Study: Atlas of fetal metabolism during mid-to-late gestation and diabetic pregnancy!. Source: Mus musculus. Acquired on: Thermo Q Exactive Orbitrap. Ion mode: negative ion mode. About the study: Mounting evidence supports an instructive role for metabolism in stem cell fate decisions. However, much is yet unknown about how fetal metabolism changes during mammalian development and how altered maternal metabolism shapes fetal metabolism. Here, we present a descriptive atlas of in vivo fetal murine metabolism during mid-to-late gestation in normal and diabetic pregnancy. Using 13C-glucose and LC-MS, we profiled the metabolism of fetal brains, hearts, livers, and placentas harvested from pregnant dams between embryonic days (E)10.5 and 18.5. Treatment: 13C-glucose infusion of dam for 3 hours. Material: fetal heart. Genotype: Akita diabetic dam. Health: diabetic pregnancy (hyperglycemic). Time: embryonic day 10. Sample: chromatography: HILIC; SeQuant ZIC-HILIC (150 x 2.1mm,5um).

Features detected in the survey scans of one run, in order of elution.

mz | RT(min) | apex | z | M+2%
130.0856 | 7.28 | 7.4e4 | - | -
370.1134 | 7.28 | 6.7e4 | - | -
368.1063 | 7.28 | 6.7e4 | - | -
147.0183 | 7.28 | 6.6e4 | - | -
248.9800 | 7.28 | 5.9e4 | - | -
771.0594 | 7.28 | 5.5e4 | - | -
144.0367 | 7.28 | 4.9e4 | - | -
207.9885 | 7.28 | 4.8e4 | - | -
149.0229 | 7.28 | 4.6e4 | - | -
81.9512 | 7.28 | 3.6e4 | - | -
91.0489 | 7.33 | 4.0e5 | - | -
125.0028 | 7.33 | 3.7e5 | - | -
874.0918 | 7.33 | 2.8e5 | 1 | 34
163.9982 | 7.33 | 1.8e5 | - | -
374.0352 | 7.33 | 1.4e5 | - | -
630.1183 | 7.33 | 1.1e5 | - | -
755.1326 | 7.33 | 8.9e4 | - | -
250.0195 | 7.33 | 8.7e4 | - | -
182.9373 | 7.33 | 6.8e4 | - | -
369.1098 | 7.33 | 6.6e4 | - | -
880.1465 | 7.33 | 5.6e4 | - | -
167.9956 | 7.33 | 5.3e4 | - | -
209.0442 | 7.33 | 5.1e4 | - | -
138.0071 | 7.33 | 4.9e4 | - | -
112.0025 | 7.33 | 4.5e4 | - | -
184.0713 | 7.33 | 4.4e4 | - | -
106.9792 | 7.33 | 4.3e4 | - | -
310.1243 | 7.33 | 4.0e4 | - | -
125.9865 | 7.33 | 4.0e4 | - | -
372.1279 | 7.33 | 3.7e4 | - | -
192.0287 | 7.33 | 3.6e4 | - | -
281.2668 | 7.33 | 3.4e4 | - | -
269.2112 | 7.33 | 3.1e4 | - | -
222.0394 | 7.33 | 2.8e4 | - | -
128.0007 | 7.33 | 2.3e4 | - | -
123.9685 | 7.38 | 4.3e5 | - | -
119.0334 | 7.38 | 3.1e5 | - | -
118.0395 | 7.38 | 2.5e5 | - | -
309.0861 | 7.38 | 1.3e5 | - | -
114.0262 | 7.38 | 1.2e5 | - | -
